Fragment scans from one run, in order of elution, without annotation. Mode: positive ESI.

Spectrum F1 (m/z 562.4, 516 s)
• 86.1|9
• 166.1|10
• 188.1|10
• 227.0|10
• 355.2|11
• 430.9|10
• 551.4|9
• 559.4|17
• 559.9|17
• 562.4|100

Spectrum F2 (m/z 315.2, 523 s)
• 101.1|7
• 156.9|7
• 191.3|7
• 222.3|6
• 226.1|8
• 253.1|6
• 275.9|6
• 313.2|14
• 315.1|11
• 315.2|100

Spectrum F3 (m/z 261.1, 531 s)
• 50.8|7
• 58.3|7
• 82.0|8
• 133.1|7
• 135.3|8
• 256.0|9
• 258.0|7
• 259.1|13
• 261.1|100
• 261.2|8

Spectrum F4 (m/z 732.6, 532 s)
• 71.3|8
• 73.8|7
• 125.0|10
• 159.0|8
• 184.1|100
• 185.1|15
• 415.2|11
• 591.5|7
• 728.5|8
• 732.6|59

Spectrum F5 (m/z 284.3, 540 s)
• 48.5|5
• 113.3|5
• 116.8|5
• 118.1|5
• 124.1|4
• 126.0|4
• 216.1|5
• 244.6|4
• 264.7|4
• 284.3|100

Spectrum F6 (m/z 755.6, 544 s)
• 147.0|10
• 175.1|9
• 178.3|9
• 184.1|100
• 549.5|10
• 572.5|10
• 713.0|9
• 752.5|13
• 755.4|15
• 755.5|17

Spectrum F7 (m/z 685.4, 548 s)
• 190.1|10
• 378.8|10
• 419.2|9
• 544.9|10
• 549.5|13
• 636.6|9
• 664.4|9
• 683.4|11
• 683.4|84
• 685.4|100

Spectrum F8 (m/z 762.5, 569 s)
• 125.0|9
• 184.1|100
• 186.0|14
• 415.2|9
• 576.5|9
• 589.5|12
• 758.6|17
• 759.6|11
• 760.6|21
• 762.5|57

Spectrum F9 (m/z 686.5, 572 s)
• 284.4|9
• 321.2|8
• 336.3|9
• 549.5|17
• 683.4|40
• 684.0|34
• 684.4|13
• 684.5|20
• 684.5|12
• 686.4|100

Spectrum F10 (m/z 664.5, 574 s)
• 60.3|10
• 121.0|9
• 133.1|9
• 175.1|9
• 485.1|10
• 523.5|14
• 546.4|9
• 662.0|14
• 662.5|13
• 664.4|100

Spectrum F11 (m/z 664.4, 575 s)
• 205.5|6
• 424.3|6
• 523.5|9
• 524.4|7
• 524.5|10
• 551.3|9
• 589.3|6
• 662.0|22
• 662.5|17
• 664.4|100

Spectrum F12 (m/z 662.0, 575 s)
• 201.0|42
• 254.1|84
• 257.9|42
• 342.9|40
• 512.3|41
• 523.5|40
• 607.0|48
• 654.4|43
• 658.4|50
• 662.0|100

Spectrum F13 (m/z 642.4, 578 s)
• 166.1|7
• 227.0|11
• 416.9|7
• 456.8|7
• 631.4|7
• 639.4|28
• 640.0|11
• 640.4|23
• 640.4|23
• 642.4|100

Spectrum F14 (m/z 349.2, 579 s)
• 51.2|6
• 143.1|6
• 175.1|7
• 265.9|6
• 279.0|6
• 298.5|7
• 347.1|6
• 347.3|9
• 349.2|100
• 349.3|6

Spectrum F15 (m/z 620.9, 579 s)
• 302.0|10
• 314.8|9
• 336.3|12
• 364.2|10
• 534.0|11
• 585.5|10
• 609.4|12
• 617.9|15
• 619.4|11
• 620.9|100

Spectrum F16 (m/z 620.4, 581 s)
• 166.1|9
• 291.2|8
• 306.2|12
• 310.0|9
• 312.1|8
• 481.3|15
• 609.4|11
• 617.9|20
• 618.4|28
• 620.4|100

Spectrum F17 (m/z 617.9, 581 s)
• 254.6|18
• 298.2|17
• 395.2|17
• 417.6|23
• 480.8|17
• 609.4|21
• 609.7|17
• 610.9|23
• 615.5|18
• 617.9|100

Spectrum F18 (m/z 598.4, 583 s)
• 232.1|7
• 360.9|7
• 587.9|11
• 595.4|33
• 595.9|20
• 596.4|24
• 596.4|32
• 598.2|7
• 598.4|100
• 598.6|8

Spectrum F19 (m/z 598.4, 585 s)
• 227.0|7
• 587.4|9
• 587.9|6
• 595.4|29
• 595.9|18
• 596.4|29
• 596.4|16
• 596.4|26
• 596.4|29
• 598.4|100

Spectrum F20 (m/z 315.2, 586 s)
• 174.4|5
• 176.8|5
• 195.3|5
• 226.7|5
• 263.7|5
• 274.7|5
• 313.2|16
• 313.2|5
• 315.1|29
• 315.2|100

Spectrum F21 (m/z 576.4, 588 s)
• 227.0|4
• 254.1|5
• 441.9|3
• 565.9|8
• 566.4|4
• 573.3|3
• 573.9|11
• 574.4|9
• 576.4|100
• 576.5|5

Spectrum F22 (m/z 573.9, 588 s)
• 166.1|67
• 207.6|36
• 276.2|31
• 358.3|32
• 439.3|37
• 565.4|66
• 565.9|44
• 571.3|45
• 571.9|60
• 573.9|100

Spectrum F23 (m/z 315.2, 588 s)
• 122.6|9
• 220.8|6
• 240.2|9
• 253.1|8
• 271.5|7
• 303.6|8
• 313.2|9
• 315.1|33
• 315.2|13
• 315.2|100

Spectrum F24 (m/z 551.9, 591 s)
• 177.1|20
• 340.2|21
• 417.7|21
• 481.3|21
• 481.8|22
• 543.4|94
• 543.9|26
• 551.6|45
• 551.8|30
• 551.9|100

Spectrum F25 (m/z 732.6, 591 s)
• 125.0|12
• 148.1|11
• 153.1|12
• 184.1|100
• 186.1|11
• 226.9|18
• 260.9|13
• 413.2|16
• 591.6|13
• 732.6|56

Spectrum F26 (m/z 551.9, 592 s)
• 122.6|75
• 185.1|61
• 189.1|51
• 227.2|57
• 485.8|53
• 543.4|90
• 543.9|94
• 544.4|88
• 549.5|96
• 551.9|100

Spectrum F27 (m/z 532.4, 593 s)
• 358.3|4
• 395.2|8
• 521.4|9
• 521.9|4
• 529.3|7
• 529.4|5
• 529.9|7
• 530.3|6
• 530.4|4
• 532.4|100

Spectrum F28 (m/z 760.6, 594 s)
• 168.0|18
• 184.1|100
• 185.1|10
• 186.0|13
• 327.2|8
• 437.2|8
• 481.2|8
• 756.6|8
• 758.6|29
• 760.6|37

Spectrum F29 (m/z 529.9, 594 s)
• 188.1|41
• 358.3|43
• 395.7|36
• 521.4|47
• 521.9|95
• 522.4|33
• 527.3|33
• 527.4|100
• 528.4|62
• 529.9|69

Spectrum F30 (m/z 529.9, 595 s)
• 144.1|24
• 177.1|24
• 188.1|23
• 395.2|20
• 521.4|45
• 521.9|28
• 527.3|33
• 527.4|100
• 529.8|21
• 529.9|39

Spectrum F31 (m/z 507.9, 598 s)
• 135.0|49
• 199.1|51
• 232.1|76
• 437.2|67
• 477.3|49
• 499.4|59
• 499.9|60
• 507.8|100
• 507.9|94
• 508.3|52

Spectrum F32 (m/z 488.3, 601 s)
• 210.1|6
• 336.3|6
• 351.2|12
• 351.7|6
• 421.2|8
• 477.8|7
• 479.8|6
• 485.3|7
• 485.8|8
• 488.3|100

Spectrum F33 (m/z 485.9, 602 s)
• 78.5|68
• 131.0|84
• 217.9|73
• 232.1|81
• 245.1|76
• 315.2|77
• 349.9|73
• 352.9|77
• 485.8|100
• 485.8|71

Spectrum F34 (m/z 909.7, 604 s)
• 135.0|7
• 147.0|7
• 227.0|17
• 236.1|6
• 362.9|8
• 435.2|6
• 566.9|9
• 634.9|9
• 762.5|7
• 909.7|100

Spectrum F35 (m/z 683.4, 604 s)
• 164.0|18
• 221.1|12
• 520.4|13
• 613.3|13
• 621.8|11
• 679.5|18
• 681.4|19
• 681.6|13
• 683.4|100
• 683.5|11

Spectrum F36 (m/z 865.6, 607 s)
• 135.0|9
• 151.0|8
• 266.0|10
• 320.9|8
• 404.9|9
• 420.9|7
• 481.0|8
• 764.0|8
• 865.5|20
• 865.6|100

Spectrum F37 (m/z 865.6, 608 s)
• 227.0|12
• 269.4|5
• 420.9|5
• 430.9|6
• 793.5|5
• 861.6|4
• 861.7|7
• 862.7|7
• 863.5|5
• 865.6|100

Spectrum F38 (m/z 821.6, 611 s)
• 92.3|6
• 159.0|7
• 226.9|6
• 271.0|5
• 306.0|5
• 718.5|4
• 737.5|4
• 817.7|4
• 819.5|4
• 821.6|100

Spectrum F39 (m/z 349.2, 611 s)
• 99.5|8
• 166.1|8
• 215.1|7
• 311.2|7
• 346.3|6
• 347.1|6
• 349.1|10
• 349.2|100
• 349.3|8
• 349.3|6

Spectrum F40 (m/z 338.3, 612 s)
• 97.1|8
• 114.1|6
• 156.1|8
• 184.2|6
• 198.2|10
• 282.3|7
• 303.3|21
• 321.3|19
• 322.3|7
• 338.3|100

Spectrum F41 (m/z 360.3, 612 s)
• 143.8|6
• 154.1|5
• 159.0|8
• 184.8|5
• 198.4|5
• 215.4|5
• 227.0|22
• 268.3|5
• 357.9|5
• 360.3|100

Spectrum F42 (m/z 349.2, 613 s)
• 215.8|8
• 218.2|7
• 241.1|6
• 252.0|5
• 262.7|7
• 270.5|7
• 281.2|7
• 347.2|7
• 349.2|100
• 349.3|5

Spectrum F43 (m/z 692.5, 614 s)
• 108.2|4
• 313.3|4
• 360.3|100
• 361.3|5
• 549.5|4
• 550.5|5
• 551.5|49
• 552.5|22
• 553.5|6
• 692.5|10

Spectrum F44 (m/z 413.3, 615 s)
• 189.0|12
• 250.8|7
• 297.3|7
• 301.1|11
• 319.2|6
• 411.4|8
• 413.0|7
• 413.1|7
• 413.2|8
• 413.3|100

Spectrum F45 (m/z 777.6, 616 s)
• 313.3|7
• 352.8|7
• 360.3|6
• 360.8|6
• 401.9|7
• 413.3|11
• 439.2|7
• 441.3|32
• 442.3|15
• 777.6|100

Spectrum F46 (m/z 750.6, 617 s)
• 159.0|14
• 189.0|17
• 302.1|13
• 413.3|100
• 414.3|33
• 577.5|13
• 683.4|13
• 709.4|25
• 710.4|14
• 711.4|14

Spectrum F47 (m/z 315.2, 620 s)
• 78.7|7
• 100.0|7
• 143.2|7
• 149.1|7
• 313.2|6
• 313.2|10
• 313.3|6
• 315.1|14
• 315.2|6
• 315.2|100

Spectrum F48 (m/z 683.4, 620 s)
• 206.6|10
• 227.0|16
• 295.2|9
• 389.3|14
• 431.1|14
• 680.8|10
• 681.5|11
• 681.8|11
• 683.4|100
• 683.5|11

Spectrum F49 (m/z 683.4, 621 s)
• 133.1|29
• 135.0|9
• 227.2|11
• 362.9|9
• 426.8|10
• 475.1|10
• 487.3|9
• 496.3|11
• 614.3|13
• 683.4|100

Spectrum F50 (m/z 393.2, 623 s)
• 119.2|7
• 130.0|7
• 141.1|7
• 159.0|6
• 238.9|7
• 330.1|7
• 391.2|13
• 391.3|6
• 393.2|100
• 393.3|6

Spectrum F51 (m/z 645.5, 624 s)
• 96.7|8
• 225.9|9
• 293.1|8
• 378.9|8
• 525.3|7
• 610.8|8
• 635.2|10
• 643.3|8
• 645.4|9
• 645.5|100

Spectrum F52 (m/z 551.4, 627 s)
• 118.0|9
• 159.0|16
• 266.0|12
• 481.3|14
• 481.3|10
• 541.3|10
• 548.3|14
• 551.2|11
• 551.4|100
• 551.6|16

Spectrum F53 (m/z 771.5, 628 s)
• 159.0|14
• 195.0|36
• 227.0|68
• 362.9|21
• 430.9|22
• 498.9|29
• 499.9|12
• 702.9|14
• 769.5|17
• 771.5|100

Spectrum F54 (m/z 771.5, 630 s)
• 159.0|16
• 195.0|28
• 227.0|85
• 430.9|45
• 498.9|52
• 566.9|28
• 576.5|17
• 634.9|18
• 769.5|43
• 771.5|100

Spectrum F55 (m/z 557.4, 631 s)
• 200.9|7
• 226.9|10
• 319.1|6
• 352.9|6
• 367.9|10
• 371.2|7
• 549.9|7
• 555.3|9
• 557.3|9
• 557.4|100

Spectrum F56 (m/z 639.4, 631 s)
• 227.0|10
• 311.3|10
• 363.9|9
• 569.3|25
• 571.3|14
• 571.4|8
• 578.9|9
• 622.4|9
• 637.4|10
• 639.4|100

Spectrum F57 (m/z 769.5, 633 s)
• 195.0|54
• 226.9|100
• 362.9|27
• 430.9|35
• 498.9|47
• 566.9|39
• 634.9|29
• 767.5|26
• 767.5|33
• 769.5|45

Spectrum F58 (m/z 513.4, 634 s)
• 226.9|9
• 306.7|7
• 337.6|8
• 392.7|8
• 457.3|7
• 501.1|7
• 511.3|10
• 511.4|9
• 513.3|7
• 513.4|100

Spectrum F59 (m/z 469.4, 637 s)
• 266.0|25
• 275.2|10
• 297.1|9
• 300.5|10
• 337.9|9
• 345.2|11
• 419.2|10
• 467.3|15
• 469.3|15
• 469.4|100

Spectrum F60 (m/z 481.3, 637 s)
• 128.6|8
• 148.1|10
• 266.0|9
• 393.2|7
• 411.7|8
• 411.9|8
• 412.2|9
• 441.3|16
• 479.4|8
• 481.3|100

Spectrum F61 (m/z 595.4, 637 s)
• 184.9|14
• 226.9|10
• 362.9|12
• 375.2|10
• 456.8|10
• 525.3|38
• 574.4|10
• 575.5|10
• 593.4|17
• 595.4|100

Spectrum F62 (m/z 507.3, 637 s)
• 159.0|8
• 266.0|8
• 403.0|8
• 417.2|8
• 437.2|25
• 469.3|11
• 502.7|9
• 505.2|8
• 505.3|12
• 507.3|100

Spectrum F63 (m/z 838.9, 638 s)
• 227.0|100
• 294.9|20
• 362.9|23
• 430.9|24
• 566.9|49
• 634.9|23
• 635.9|17
• 702.9|26
• 771.5|14
• 838.6|15

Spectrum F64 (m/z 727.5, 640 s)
• 138.1|7
• 159.0|22
• 227.0|10
• 308.9|6
• 310.0|6
• 430.9|9
• 672.4|7
• 685.4|14
• 725.4|9
• 727.5|100

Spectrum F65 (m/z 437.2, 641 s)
• 90.7|6
• 233.0|5
• 320.9|5
• 373.2|5
• 405.2|6
• 414.8|5
• 435.2|5
• 435.4|7
• 437.1|5
• 437.2|100

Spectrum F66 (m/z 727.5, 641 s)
• 50.5|9
• 184.1|17
• 227.0|20
• 281.0|8
• 441.3|9
• 531.0|9
• 658.4|11
• 702.1|10
• 723.4|9
• 727.5|100

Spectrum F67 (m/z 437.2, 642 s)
• 204.0|6
• 317.0|7
• 320.3|6
• 351.1|7
• 370.0|7
• 373.3|6
• 389.3|7
• 435.3|6
• 435.3|7
• 437.2|100

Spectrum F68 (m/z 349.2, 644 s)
• 69.6|5
• 109.1|7
• 131.4|6
• 218.2|9
• 242.9|6
• 273.0|6
• 341.7|6
• 347.1|11
• 347.2|7
• 349.2|100

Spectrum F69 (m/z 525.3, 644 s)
• 96.3|9
• 226.9|14
• 259.7|9
• 455.3|8
• 522.6|9
• 523.3|11
• 523.3|11
• 523.6|8
• 525.3|100
• 525.4|24

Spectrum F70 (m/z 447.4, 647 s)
• 114.2|10
• 171.7|8
• 299.1|9
• 310.0|10
• 384.9|9
• 445.2|10
• 447.2|18
• 447.2|17
• 447.3|14
• 447.3|100

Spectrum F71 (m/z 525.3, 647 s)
• 108.1|8
• 236.1|7
• 248.2|6
• 283.3|6
• 320.9|8
• 455.3|6
• 495.3|7
• 522.6|16
• 523.6|6
• 525.3|100

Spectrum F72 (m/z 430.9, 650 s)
• 91.0|8
• 149.0|9
• 159.0|30
• 227.0|100
• 228.0|12
• 252.9|9
• 294.9|9
• 415.2|11
• 429.2|9
• 429.3|29

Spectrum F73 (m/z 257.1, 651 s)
• 57.6|8
• 75.3|11
• 146.1|9
• 153.8|9
• 174.1|10
• 239.1|9
• 239.2|9
• 240.9|8
• 257.1|100
• 257.2|10

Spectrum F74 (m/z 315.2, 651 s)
• 66.4|10
• 184.4|11
• 266.4|9
• 293.1|8
• 308.2|9
• 313.2|9
• 313.2|15
• 315.1|48
• 315.1|15
• 315.2|100

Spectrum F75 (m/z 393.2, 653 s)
• 189.1|6
• 227.0|4
• 257.0|5
• 269.0|5
• 349.3|6
• 354.3|5
• 362.2|14
• 391.2|5
• 391.3|6
• 393.2|100

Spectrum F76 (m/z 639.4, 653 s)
• 127.0|9
• 159.0|12
• 227.0|14
• 495.4|29
• 496.4|13
• 569.3|17
• 636.5|13
• 637.4|11
• 637.5|11
• 639.4|100

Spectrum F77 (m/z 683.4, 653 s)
• 227.0|11
• 266.0|15
• 306.2|10
• 325.2|10
• 347.2|8
• 592.5|8
• 680.4|8
• 681.5|18
• 683.2|8
• 683.4|100

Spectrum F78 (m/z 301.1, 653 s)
• 63.2|9
• 133.1|8
• 137.1|9
• 137.6|10
• 184.9|8
• 194.7|9
• 233.0|14
• 283.9|9
• 301.1|100
• 301.2|13

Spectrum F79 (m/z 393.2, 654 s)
• 72.3|4
• 130.0|5
• 149.0|4
• 233.9|4
• 241.0|4
• 241.1|5
• 244.8|4
• 262.4|4
• 362.2|5
• 393.2|100

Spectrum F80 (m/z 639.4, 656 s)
• 362.9|10
• 431.9|14
• 495.4|17
• 496.4|11
• 498.9|9
• 569.3|13
• 570.3|11
• 583.9|11
• 637.4|10
• 639.4|100

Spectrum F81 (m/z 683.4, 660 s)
• 121.0|6
• 150.0|6
• 209.1|7
• 521.5|6
• 522.5|11
• 614.3|7
• 681.4|12
• 683.4|100
• 683.5|6
• 683.6|8

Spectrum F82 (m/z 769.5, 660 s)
• 159.0|17
• 195.0|40
• 227.0|100
• 430.9|33
• 498.9|58
• 566.9|34
• 634.9|18
• 766.5|23
• 767.5|24
• 769.5|28

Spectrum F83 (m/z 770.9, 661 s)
• 159.0|63
• 195.0|53
• 226.9|75
• 362.9|30
• 430.9|62
• 498.9|74
• 706.4|100
• 707.4|34
• 766.5|26
• 770.5|53

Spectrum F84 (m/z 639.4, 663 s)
• 195.1|6
• 229.0|5
• 266.0|8
• 436.9|8
• 497.4|8
• 569.3|9
• 600.4|5
• 637.4|6
• 639.4|100
• 639.5|12

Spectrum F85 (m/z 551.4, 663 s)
• 173.3|9
• 199.1|10
• 271.2|9
• 422.5|10
• 472.4|9
• 481.3|21
• 482.3|16
• 549.3|15
• 551.4|100
• 551.6|31

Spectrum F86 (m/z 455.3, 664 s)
• 289.1|3
• 316.2|3
• 331.1|3
• 334.0|3
• 384.7|4
• 452.5|5
• 453.2|5
• 453.5|5
• 455.2|3
• 455.3|100

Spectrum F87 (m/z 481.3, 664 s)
• 188.1|7
• 259.6|7
• 308.1|9
• 349.0|7
• 441.3|72
• 442.0|7
• 479.3|12
• 479.3|15
• 481.3|100
• 481.3|7

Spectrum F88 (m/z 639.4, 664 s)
• 119.0|6
• 227.0|10
• 283.3|9
• 293.1|6
• 569.3|18
• 570.3|8
• 571.5|7
• 639.2|8
• 639.3|7
• 639.4|100

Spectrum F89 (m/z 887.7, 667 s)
• 128.7|11
• 226.9|15
• 227.1|12
• 455.3|100
• 456.3|43
• 815.5|12
• 883.7|12
• 885.4|11
• 885.7|12
• 887.5|12

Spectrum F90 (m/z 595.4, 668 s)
• 83.4|10
• 227.0|12
• 243.1|11
• 362.9|11
• 388.3|10
• 429.2|10
• 456.3|13
• 526.3|13
• 595.4|100
• 595.4|13

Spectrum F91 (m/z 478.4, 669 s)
• 123.1|37
• 192.0|36
• 217.8|46
• 341.1|36
• 434.3|88
• 441.3|100
• 475.8|38
• 476.3|51
• 478.3|55
• 478.8|39

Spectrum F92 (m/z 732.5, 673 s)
• 168.0|17
• 186.0|11
• 227.0|6
• 299.2|9
• 413.2|18
• 435.2|6
• 478.2|11
• 479.2|6
• 728.5|10
• 732.5|100

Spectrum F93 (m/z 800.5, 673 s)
• 168.0|23
• 227.0|16
• 299.2|13
• 362.9|14
• 478.2|31
• 732.5|100
• 733.5|48
• 734.5|14
• 738.5|15
• 800.5|59

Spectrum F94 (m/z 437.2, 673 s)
• 149.0|5
• 184.9|5
• 222.5|4
• 226.2|4
• 259.3|5
• 383.3|5
• 434.3|5
• 435.3|7
• 437.2|100
• 437.3|5

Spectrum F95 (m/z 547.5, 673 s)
• 377.1|73
• 481.3|100
• 482.3|75
• 530.4|61
• 545.3|61
• 545.4|74
• 545.4|94
• 545.5|70
• 547.3|80
• 547.4|91

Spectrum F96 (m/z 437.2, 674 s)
• 94.1|6
• 150.0|7
• 301.0|6
• 301.4|7
• 315.4|5
• 320.9|5
• 382.2|5
• 399.8|5
• 437.2|5
• 437.2|100

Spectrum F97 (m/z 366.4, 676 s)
• 61.9|8
• 123.1|8
• 156.1|8
• 219.2|8
• 233.2|8
• 331.3|11
• 349.3|9
• 349.3|15
• 350.3|18
• 366.4|100

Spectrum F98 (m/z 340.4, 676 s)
• 67.3|9
• 116.1|10
• 293.7|10
• 293.8|9
• 297.4|8
• 322.3|10
• 340.2|29
• 340.3|7
• 340.4|100
• 340.7|21

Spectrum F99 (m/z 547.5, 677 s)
• 177.1|39
• 335.3|40
• 468.2|45
• 481.3|100
• 529.4|71
• 545.3|45
• 545.4|54
• 547.4|47
• 547.4|59
• 547.5|60

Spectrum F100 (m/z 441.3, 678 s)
• 260.5|5
• 301.2|5
• 315.2|4
• 355.2|5
• 406.2|5
• 438.2|7
• 439.2|5
• 439.4|4
• 439.4|5
• 441.3|100

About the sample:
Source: Pseudomonas
Acquired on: maXis
Preparation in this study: Bacterial cultures extracted with ethyl acetate or methanol; LC-MS on a maXis qTOF.
Extract: methanol
Data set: Pseudomonas Isolates HumanLung CF
